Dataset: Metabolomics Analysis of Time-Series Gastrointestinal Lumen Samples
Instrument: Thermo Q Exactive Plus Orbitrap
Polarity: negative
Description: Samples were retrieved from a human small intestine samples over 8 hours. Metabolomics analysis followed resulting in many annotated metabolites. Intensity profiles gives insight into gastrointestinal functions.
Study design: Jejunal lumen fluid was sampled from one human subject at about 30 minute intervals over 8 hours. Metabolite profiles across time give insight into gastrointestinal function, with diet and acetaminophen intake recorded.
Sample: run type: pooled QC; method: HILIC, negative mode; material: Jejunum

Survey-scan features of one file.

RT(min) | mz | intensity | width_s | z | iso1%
2.51 | 166.049 | 1.2e5 | 6 | - | -
2.51 | 189.036 | 8.6e4 | 4 | - | -
2.51 | 187.040 | 1.3e5 | 5 | - | -
2.52 | 108.020 | 1.1e5 | 2 | - | -
2.52 | 266.017 | 1.1e5 | 7 | - | -
2.52 | 265.018 | 9.5e4 | 5 | - | -
2.53 | 144.922 | 5.2e5 | 9 | - | -
2.53 | 167.835 | 3.4e5 | 34 | - | -
2.53 | 134.893 | 1.6e5 | 11 | - | -
2.53 | 287.022 | 8.7e4 | 7 | 2 | 27
2.54 | 132.866 | 4.3e5 | 5 | - | -
2.54 | 111.018 | 2.8e5 | 3 | - | -
2.54 | 171.830 | 2.1e5 | 33 | - | -
2.54 | 202.107 | 2.0e5 | 7 | 1 | 12
2.55 | 129.054 | 2.6e5 | 18 | 1 | 8
2.55 | 84.007 | 2.3e5 | 13 | - | -
2.55 | 167.033 | 1.9e5 | 5 | 1 | 9
2.55 | 108.020 | 1.6e5 | 4 | - | -
2.55 | 123.043 | 9.3e4 | 6 | - | -
2.55 | 197.807 | 8.5e4 | 22 | - | -
2.57 | 159.028 | 8.8e4 | 5 | - | -
2.58 | 112.984 | 4.0e5 | 4 | - | -
2.60 | 206.081 | 4.0e5 | 8 | 1 | 12
2.60 | 239.054 | 1.6e5 | 13 | 1 | 14
2.60 | 184.060 | 1.1e5 | 9 | - | -
2.61 | 158.081 | 2.8e5 | 8 | 1 | 9
2.62 | 116.927 | 3.5e5 | 9 | - | -
2.62 | 92.926 | 9.9e4 | 17 | - | -
2.63 | 116.919 | 1.1e5 | 34 | - | -
2.63 | 132.866 | 4.3e5 | 6 | - | -
2.63 | 173.044 | 1.6e5 | 6 | 1 | 9
2.63 | 253.028 | 8.7e4 | 5 | - | -
2.64 | 134.893 | 1.6e5 | 3 | - | -
2.64 | 217.051 | 1.2e5 | 5 | - | -
2.65 | 144.922 | 5.2e5 | 6 | - | -
2.65 | 112.984 | 4.4e5 | 5 | - | -
2.65 | 169.832 | 4.0e5 | 34 | - | -
2.65 | 181.049 | 1.0e5 | 12 | - | -
2.66 | 471.240 | 1.8e5 | 16 | 1 | 31
2.66 | 220.975 | 1.2e5 | 6 | 1 | 9
2.66 | 147.065 | 5.2e5 | 4 | 1 | 7
2.66 | 349.118 | 2.8e5 | 7 | 1 | 23
2.67 | 134.893 | 1.5e5 | 2 | - | -
2.67 | 258.991 | 9.2e4 | 7 | - | -
2.68 | 116.927 | 3.5e5 | 8 | - | -
2.68 | 166.049 | 5.2e5 | 5 | 1 | 9
2.68 | 187.060 | 2.5e5 | 9 | 1 | 9
2.68 | 169.049 | 9.4e4 | 19 | - | -
2.70 | 228.050 | 1.0e5 | 6 | - | -
2.71 | 112.984 | 4.1e5 | 2 | - | -
2.73 | 132.866 | 3.8e5 | 3 | - | -
2.73 | 246.991 | 2.4e5 | 5 | 1 | 10
2.73 | 134.893 | 1.3e5 | 2 | - | -
2.73 | 369.027 | 1.2e5 | 7 | 1 | 17
2.74 | 184.096 | 2.9e5 | 7 | 1 | 11
2.75 | 112.984 | 4.2e5 | 2 | - | -
2.75 | 311.112 | 1.4e5 | 7 | - | -
2.76 | 144.922 | 5.0e5 | 2 | 1 | 2
2.77 | 193.049 | 5.5e5 | 15 | - | -
2.77 | 112.984 | 4.3e5 | 3 | - | -
2.78 | 131.033 | 6.2e5 | 1 | - | -
2.79 | 87.043 | 9.9e4 | 2 | - | -
2.80 | 132.866 | 3.8e5 | 2 | - | -
2.80 | 147.065 | 3.3e5 | 2 | 1 | 7
2.81 | 116.927 | 3.1e5 | 2 | - | -
2.81 | 232.975 | 2.7e5 | 6 | - | -
2.81 | 192.065 | 2.5e5 | 7 | 1 | 11
2.81 | 202.107 | 2.1e5 | 8 | - | -
2.81 | 134.893 | 1.4e5 | 6 | - | -
2.81 | 240.134 | 1.4e5 | 8 | 1 | 10
2.82 | 144.922 | 5.2e5 | 3 | - | -
2.82 | 87.044 | 1.3e5 | 4 | - | -
2.84 | 61.987 | 5.1e5 | 4 | - | -
2.85 | 219.050 | 6.3e5 | 8 | 1 | 9
2.85 | 160.934 | 1.5e5 | 32 | - | -
2.85 | 92.926 | 8.5e4 | 4 | - | -
2.86 | 241.082 | 4.5e5 | 12 | - | -
2.86 | 287.087 | 6.2e5 | 12 | 1 | 12
2.87 | 103.038 | 1.6e5 | 4 | - | -
2.89 | 209.021 | 3.8e5 | 6 | 1 | 9
2.89 | 221.902 | 1.3e5 | 31 | - | -
2.90 | 157.013 | 3.7e5 | 6 | 1 | 8
2.90 | 101.932 | 2.9e5 | 26 | - | -
2.90 | 130.049 | 2.7e5 | 1 | - | -
2.90 | 200.055 | 2.5e5 | 6 | - | -
2.90 | 167.033 | 1.7e5 | 6 | - | -
2.90 | 159.065 | 1.4e5 | 8 | - | -
2.90 | 273.061 | 1.4e5 | 6 | 1 | 11
2.90 | 191.060 | 9.4e4 | 4 | - | -
2.91 | 87.043 | 6.1e5 | 3 | - | -
2.91 | 147.065 | 3.6e5 | 9 | - | -
2.91 | 187.006 | 1.5e5 | 4 | - | -
2.91 | 221.044 | 1.4e5 | 10 | - | -
2.91 | 102.930 | 9.7e4 | 29 | - | -
2.91 | 99.924 | 8.8e4 | 147 | - | -
2.92 | 195.012 | 6.5e5 | 5 | - | -
2.92 | 239.996 | 2.6e5 | 9 | - | -
2.92 | 173.044 | 2.3e5 | 7 | - | -
2.92 | 245.092 | 2.0e5 | 9 | 1 | 16
2.92 | 132.995 | 1.1e5 | 5 | - | -
2.92 | 111.007 | 9.2e4 | 4 | - | -
2.92 | 196.060 | 9.1e4 | 6 | - | -
2.92 | 241.071 | 9.0e4 | 9 | - | -
2.92 | 117.035 | 1.8e5 | 5 | - | -
2.92 | 194.016 | 1.6e5 | 6 | - | -
2.92 | 232.930 | 1.5e5 | 17 | 1 | 28
2.92 | 145.030 | 1.4e5 | 6 | - | -
2.92 | 172.956 | 1.3e5 | 5 | - | -
2.92 | 223.060 | 9.2e4 | 9 | - | -
2.92 | 68.994 | 8.4e4 | 17 | - | -
2.92 | 291.105 | 8.4e4 | 4 | - | -
2.93 | 187.940 | 4.7e5 | 20 | - | -
2.93 | 199.060 | 3.5e5 | 6 | 1 | 10
2.93 | 247.998 | 3.4e5 | 4 | - | -
2.93 | 266.017 | 2.9e5 | 5 | 2 | 30
2.93 | 257.066 | 2.9e5 | 6 | 1 | 10
2.93 | 265.147 | 2.4e5 | 7 | 1 | 16
2.93 | 251.011 | 2.2e5 | 4 | - | -
2.93 | 96.958 | 2.1e5 | 5 | - | -
2.93 | 117.018 | 2.0e5 | 8 | - | -
2.93 | 75.007 | 1.9e5 | 9 | - | -
2.93 | 195.028 | 1.8e5 | 10 | - | -
2.93 | 98.938 | 1.5e5 | 79 | - | -
2.93 | 182.044 | 1.3e5 | 20 | - | -
2.93 | 186.076 | 1.3e5 | 4 | - | -
2.93 | 117.927 | 1.2e5 | 10 | - | -
2.93 | 188.091 | 1.1e5 | 5 | - | -
2.93 | 271.081 | 9.2e4 | 6 | - | -
2.93 | 232.923 | 8.8e4 | 5 | - | -
2.93 | 153.054 | 8.5e4 | 6 | - | -
2.94 | 144.922 | 6.3e5 | 10 | - | -
2.94 | 311.168 | 5.7e5 | 6 | 1 | 17
2.94 | 132.866 | 5.1e5 | 17 | - | -
2.94 | 325.183 | 4.6e5 | 7 | 1 | 22
2.94 | 220.975 | 4.0e5 | 6 | - | -
2.94 | 84.007 | 2.7e5 | 19 | - | -
2.94 | 87.007 | 2.1e5 | 9 | - | -
2.94 | 297.152 | 2.1e5 | 6 | - | -
2.94 | 183.065 | 2.0e5 | 6 | - | -
2.94 | 184.060 | 1.7e5 | 6 | - | -
2.94 | 140.984 | 1.5e5 | 29 | - | -
2.94 | 85.003 | 1.5e5 | 150 | - | -
2.94 | 145.049 | 1.3e5 | 8 | - | -
2.94 | 157.049 | 1.3e5 | 6 | - | -
2.94 | 85.028 | 1.2e5 | 8 | - | -
2.94 | 211.060 | 1.1e5 | 9 | - | -
2.94 | 98.905 | 1.1e5 | 8 | - | -
2.94 | 245.012 | 1.1e5 | 5 | - | -
2.94 | 143.033 | 9.6e4 | 10 | - | -
2.94 | 293.177 | 9.5e4 | 7 | - | -
2.94 | 163.060 | 9.3e4 | 7 | - | -
2.94 | 245.066 | 9.0e4 | 6 | - | -
2.95 | 89.023 | 6.8e5 | 7 | - | -
2.95 | 263.022 | 2.1e5 | 7 | - | -
2.95 | 173.961 | 2.1e5 | 7 | - | -
2.95 | 253.071 | 1.6e5 | 8 | 1 | 17
2.95 | 259.017 | 1.2e5 | 4 | - | -
2.95 | 196.024 | 9.5e4 | 8 | - | -
2.95 | 255.134 | 8.5e4 | 7 | - | -
2.96 | 117.054 | 3.7e5 | 7 | - | -
2.96 | 165.018 | 3.2e5 | 11 | - | -
2.96 | 112.984 | 6.4e5 | 13 | - | -
2.96 | 208.060 | 5.5e5 | 6 | 1 | 12
2.96 | 194.995 | 1.7e5 | 6 | - | -
2.96 | 204.065 | 1.4e5 | 8 | 1 | 17
2.97 | 225.039 | 1.6e5 | 10 | - | -
2.97 | 269.627 | 1.2e5 | 5 | 2 | 31
2.98 | 349.118 | 5.3e5 | 7 | 1 | 21
2.98 | 568.293 | 4.6e5 | 6 | 1 | 32
2.98 | 254.066 | 2.7e5 | 6 | 1 | 12
2.98 | 115.013 | 1.7e5 | 6 | - | -
2.98 | 215.055 | 1.6e5 | 7 | - | -
2.98 | 136.861 | 1.4e5 | 102 | - | -
2.98 | 446.290 | 1.2e5 | 7 | - | -
2.98 | 276.111 | 1.2e5 | 10 | - | -
2.98 | 182.081 | 1.1e5 | 6 | - | -
2.98 | 243.026 | 1.0e5 | 9 | - | -
2.99 | 154.013 | 1.1e5 | 13 | - | -
2.99 | 118.034 | 9.3e4 | 5 | - | -
3.00 | 124.039 | 6.9e5 | 2 | - | -
3.00 | 119.030 | 3.8e5 | 5 | - | -
3.00 | 305.069 | 2.2e5 | 8 | 1 | 13
3.00 | 139.036 | 9.0e4 | 3 | - | -
3.01 | 225.076 | 2.8e5 | 9 | 1 | 12
3.01 | 164.985 | 2.4e5 | 7 | - | -
3.02 | 134.893 | 1.8e5 | 17 | - | -
3.03 | 112.984 | 5.1e5 | 1 | - | -
3.03 | 169.832 | 4.4e5 | 91 | - | -
3.04 | 144.922 | 5.7e5 | 4 | - | -
3.04 | 186.039 | 5.3e5 | 5 | 1 | 7
3.04 | 171.830 | 2.3e5 | 90 | - | -
3.04 | 116.919 | 1.3e5 | 18 | - | -
3.04 | 241.118 | 1.2e5 | 6 | - | -
3.05 | 167.835 | 3.7e5 | 91 | - | -
3.05 | 221.902 | 1.5e5 | 34 | - | -
3.05 | 236.092 | 9.1e4 | 11 | - | -
3.06 | 133.990 | 6.7e5 | 6 | - | -
3.07 | 112.984 | 4.8e5 | 3 | - | -
3.07 | 197.021 | 1.2e5 | 9 | - | -
3.08 | 207.050 | 2.3e5 | 5 | - | -
3.09 | 116.927 | 3.6e5 | 3 | - | -
3.09 | 187.060 | 1.0e5 | 10 | - | -
3.09 | 144.922 | 5.4e5 | 1 | 1 | 2
3.09 | 157.013 | 1.5e5 | 6 | - | -
3.10 | 161.044 | 3.6e5 | 8 | 1 | 8
3.10 | 229.047 | 9.2e4 | 6 | - | -
3.11 | 236.008 | 9.3e4 | 8 | - | -
3.11 | 112.984 | 4.3e5 | 4 | - | -
3.11 | 179.053 | 3.9e5 | 8 | - | -
3.11 | 239.076 | 1.2e5 | 5 | 1 | 10
3.11 | 134.059 | 1.0e5 | 7 | 1 | 11
3.12 | 144.922 | 5.4e5 | 4 | - | -
3.12 | 181.060 | 1.4e5 | 7 | 1 | 12
3.13 | 246.037 | 9.3e4 | 8 | - | -
3.13 | 103.038 | 3.2e5 | 4 | - | -
3.14 | 253.092 | 1.4e5 | 7 | 1 | 13
3.14 | 207.086 | 1.8e5 | 10 | 1 | 9
3.14 | 169.049 | 1.2e5 | 8 | - | -
3.14 | 116.927 | 3.1e5 | 1 | - | -
3.14 | 243.063 | 1.0e5 | 7 | 1 | 12
3.15 | 144.065 | 1.4e5 | 11 | - | -
3.15 | 196.060 | 1.1e5 | 6 | - | -
3.15 | 188.091 | 8.5e4 | 7 | - | -
3.18 | 144.922 | 5.3e5 | 2 | - | -
3.18 | 257.042 | 1.1e5 | 12 | - | -
3.20 | 115.038 | 1.6e5 | 12 | 1 | 7
3.20 | 116.919 | 1.2e5 | 3 | - | -
3.21 | 89.023 | 2.8e5 | 1 | - | -
3.22 | 112.984 | 4.1e5 | 1 | - | -
3.23 | 103.038 | 3.2e5 | 9 | - | -
3.23 | 144.922 | 5.3e5 | 2 | - | -
3.23 | 132.866 | 3.9e5 | 6 | - | -
3.25 | 89.023 | 2.4e5 | 1 | 1 | 5
3.25 | 112.984 | 4.3e5 | 1 | - | -
3.25 | 160.934 | 1.9e5 | 37 | - | -
3.25 | 230.996 | 1.7e5 | 6 | - | -
3.25 | 116.919 | 1.3e5 | 7 | - | -
3.25 | 241.118 | 9.7e4 | 7 | 1 | 14
3.26 | 144.922 | 5.1e5 | 2 | - | -
3.27 | 471.240 | 1.0e5 | 7 | 1 | 28
3.28 | 264.087 | 2.2e5 | 10 | - | -
3.28 | 92.926 | 1.4e5 | 20 | - | -
3.28 | 183.065 | 1.4e5 | 6 | 1 | 13
3.29 | 144.922 | 5.5e5 | 6 | - | -
3.29 | 112.984 | 4.5e5 | 2 | - | -
3.29 | 215.013 | 2.0e5 | 6 | - | -
3.30 | 147.028 | 9.2e4 | 7 | - | -
3.31 | 213.016 | 6.4e5 | 6 | 1 | 7
3.31 | 177.039 | 4.5e5 | 6 | 1 | 7
3.31 | 223.045 | 1.4e5 | 6 | 1 | 10
3.33 | 263.043 | 3.5e5 | 7 | 1 | 10
3.33 | 273.072 | 3.3e5 | 7 | 1 | 11
3.33 | 227.066 | 3.2e5 | 7 | - | -
3.33 | 116.919 | 1.0e5 | 4 | - | -
3.35 | 112.984 | 4.4e5 | 6 | - | -
3.35 | 103.038 | 3.0e5 | 11 | - | -
3.35 | 233.065 | 1.8e5 | 7 | 1 | 11
3.36 | 240.138 | 2.3e5 | 7 | 1 | 11
3.37 | 165.040 | 6.2e5 | 10 | - | -
3.38 | 61.987 | 4.8e5 | 3 | - | -
3.38 | 153.040 | 2.2e5 | 8 | 1 | 7
3.38 | 144.922 | 5.0e5 | 1 | - | -
3.38 | 152.034 | 3.4e5 | 3 | 1 | 8
3.39 | 254.005 | 8.6e4 | 9 | - | -
3.39 | 101.023 | 1.3e5 | 10 | - | -
3.40 | 145.013 | 4.6e5 | 6 | 1 | 6
3.41 | 152.034 | 3.5e5 | 3 | - | -
3.42 | 85.028 | 2.6e5 | 2 | - | -
3.44 | 144.922 | 5.4e5 | 4 | - | -
3.44 | 89.023 | 3.1e5 | 9 | - | -
3.45 | 61.987 | 5.0e5 | 6 | - | -
3.46 | 144.922 | 5.3e5 | 2 | - | -
3.46 | 215.013 | 1.6e5 | 7 | 1 | 7
3.46 | 170.044 | 9.3e4 | 7 | - | -
3.46 | 143.033 | 1.3e5 | 9 | - | -
3.47 | 171.041 | 1.4e5 | 5 | - | -
3.47 | 116.919 | 1.1e5 | 9 | - | -
3.47 | 85.028 | 6.6e5 | 5 | 1 | 4
3.47 | 181.070 | 4.3e5 | 5 | 1 | 7
3.49 | 116.927 | 3.5e5 | 16 | - | -
3.49 | 188.091 | 1.5e5 | 8 | 1 | 11
3.49 | 134.893 | 1.3e5 | 3 | - | -
3.49 | 144.922 | 5.4e5 | 2 | - | -
3.51 | 301.050 | 1.5e5 | 6 | 1 | 10
3.51 | 317.113 | 1.5e5 | 11 | - | -
3.52 | 144.922 | 5.5e5 | 3 | - | -
3.52 | 112.984 | 4.6e5 | 7 | - | -
3.52 | 173.044 | 2.5e5 | 6 | 1 | 8
3.52 | 239.076 | 2.0e5 | 6 | 1 | 10
3.52 | 193.070 | 8.9e4 | 5 | - | -
3.52 | 229.047 | 8.8e4 | 6 | - | -
3.52 | 211.060 | 8.7e4 | 12 | - | -
3.53 | 313.068 | 5.0e5 | 7 | 1 | 14
3.53 | 299.053 | 4.6e5 | 6 | 1 | 11
3.53 | 132.866 | 3.5e5 | 2 | - | -
3.53 | 89.023 | 2.8e5 | 6 | - | -
3.53 | 103.038 | 2.2e5 | 3 | - | -
3.54 | 116.919 | 1.0e5 | 3 | - | -
3.57 | 61.987 | 4.6e5 | 2 | - | -
3.57 | 132.866 | 3.3e5 | 3 | - | -
3.60 | 515.303 | 2.8e5 | 13 | 1 | 31
3.61 | 61.987 | 4.5e5 | 3 | - | -
3.61 | 116.927 | 3.0e5 | 2 | - | -
3.61 | 257.066 | 1.3e5 | 10 | - | -
3.61 | 144.922 | 5.4e5 | 8 | - | -
3.62 | 89.023 | 3.0e5 | 2 | - | -
3.62 | 103.038 | 2.1e5 | 4 | - | -
3.62 | 236.092 | 1.1e5 | 11 | - | -
3.63 | 184.984 | 1.4e5 | 12 | - | -
3.63 | 155.033 | 1.1e5 | 8 | 1 | 10
3.63 | 243.063 | 3.7e5 | 6 | - | -
3.63 | 245.060 | 1.3e5 | 6 | 1 | 10
3.64 | 132.866 | 3.3e5 | 2 | - | -
3.64 | 243.134 | 1.2e5 | 8 | - | -
3.64 | 112.984 | 4.1e5 | 2 | - | -
3.65 | 89.023 | 2.7e5 | 4 | - | -
3.65 | 103.038 | 1.9e5 | 2 | - | -
3.65 | 173.080 | 1.7e5 | 6 | - | -
3.65 | 465.320 | 8.6e4 | 10 | - | -
3.68 | 112.984 | 4.1e5 | 3 | - | -
3.68 | 132.866 | 3.1e5 | 3 | - | -
3.72 | 133.049 | 4.4e5 | 1 | - | -
3.72 | 159.065 | 8.9e4 | 6 | - | -
3.73 | 144.922 | 5.4e5 | 7 | - | -
3.73 | 112.984 | 4.2e5 | 6 | - | -
3.73 | 132.866 | 3.0e5 | 3 | - | -
3.73 | 103.038 | 1.7e5 | 1 | - | -
3.73 | 89.023 | 2.9e5 | 3 | - | -
3.74 | 197.044 | 1.6e5 | 8 | 1 | 11
3.74 | 116.927 | 3.0e5 | 10 | - | -
3.74 | 84.007 | 2.1e5 | 9 | - | -
3.74 | 103.038 | 1.6e5 | 2 | - | -
3.75 | 96.958 | 1.1e5 | 12 | - | -
3.75 | 173.044 | 1.3e5 | 6 | - | -
3.75 | 221.044 | 8.9e4 | 7 | - | -
3.76 | 89.023 | 2.8e5 | 1 | - | -
3.77 | 137.034 | 3.3e5 | 6 | - | -
3.77 | 222.990 | 1.1e5 | 10 | 1 | 8
3.77 | 153.867 | 8.7e4 | 50 | - | -
3.77 | 103.038 | 1.5e5 | 2 | - | -
3.77 | 116.919 | 1.2e5 | 14 | - | -
3.80 | 89.023 | 3.0e5 | 2 | - | -
3.80 | 134.893 | 1.3e5 | 12 | - | -
3.81 | 103.038 | 1.6e5 | 1 | - | -
3.81 | 504.248 | 9.9e4 | 24 | 1 | 40
3.81 | 89.023 | 3.1e5 | 3 | - | -
3.81 | 509.285 | 1.1e5 | 12 | 1 | 26
3.82 | 482.266 | 2.7e5 | 21 | 1 | 30
3.82 | 144.922 | 5.4e5 | 1 | - | -
3.82 | 84.007 | 1.9e5 | 5 | - | -
3.82 | 244.081 | 9.6e4 | 9 | 1 | 14
3.83 | 103.038 | 1.6e5 | 1 | - | -
3.85 | 89.023 | 3.0e5 | 3 | - | -
3.85 | 132.866 | 2.9e5 | 4 | - | -
3.85 | 103.038 | 1.5e5 | 2 | 1 | 7
3.85 | 98.937 | 9.9e4 | 11 | - | -
3.86 | 144.922 | 5.4e5 | 3 | - | -
3.87 | 89.023 | 2.6e5 | 1 | - | -
3.88 | 257.066 | 1.7e5 | 9 | - | -
3.88 | 431.191 | 1.1e5 | 16 | 1 | 23
3.89 | 101.932 | 2.3e5 | 5 | - | -
3.89 | 103.038 | 1.4e5 | 4 | - | -
3.89 | 144.922 | 5.3e5 | 1 | - | -
3.90 | 144.922 | 5.4e5 | 2 | - | -
3.90 | 84.007 | 1.9e5 | 11 | - | -
3.92 | 96.958 | 1.2e5 | 16 | - | -
3.93 | 140.008 | 1.6e5 | 3 | - | -
3.93 | 132.866 | 3.0e5 | 2 | - | -
3.93 | 89.023 | 2.8e5 | 3 | - | -
3.93 | 103.038 | 1.4e5 | 2 | - | -
3.93 | 236.055 | 2.2e5 | 9 | 1 | 13
3.94 | 144.922 | 5.8e5 | 2 | - | -
3.94 | 61.987 | 4.3e5 | 3 | - | -
3.95 | 116.927 | 3.1e5 | 9 | - | -
3.95 | 253.071 | 9.9e4 | 11 | - | -
3.95 | 132.866 | 3.0e5 | 1 | - | -
3.96 | 140.008 | 1.9e5 | 2 | - | -
3.96 | 134.893 | 1.5e5 | 4 | - | -
3.96 | 103.038 | 1.3e5 | 2 | - | -
3.97 | 98.937 | 1.1e5 | 3 | - | -
3.97 | 168.029 | 4.0e5 | 7 | 1 | 8
3.98 | 144.922 | 5.8e5 | 3 | - | -
3.98 | 89.023 | 3.2e5 | 3 | - | -
3.98 | 140.008 | 2.0e5 | 4 | - | -
4.00 | 421.162 | 9.1e4 | 15 | 1 | 27
4.00 | 116.919 | 1.5e5 | 19 | - | -
4.01 | 92.926 | 1.3e5 | 25 | - | -
4.02 | 117.018 | 2.8e5 | 1 | - | -
4.02 | 112.984 | 4.8e5 | 2 | - | -
4.02 | 116.927 | 3.2e5 | 6 | - | -
4.02 | 122.023 | 1.3e5 | 3 | - | -
4.03 | 132.866 | 3.2e5 | 6 | - | -
4.04 | 94.923 | 9.2e4 | 24 | - | -
4.06 | 144.922 | 5.8e5 | 5 | - | -
4.06 | 122.023 | 1.7e5 | 3 | - | -
4.06 | 112.984 | 4.9e5 | 3 | - | -
4.06 | 99.007 | 1.5e5 | 2 | - | -
4.07 | 132.866 | 3.3e5 | 3 | - | -
4.07 | 116.927 | 3.0e5 | 2 | - | -
4.09 | 297.152 | 1.1e5 | 19 | 1 | 18
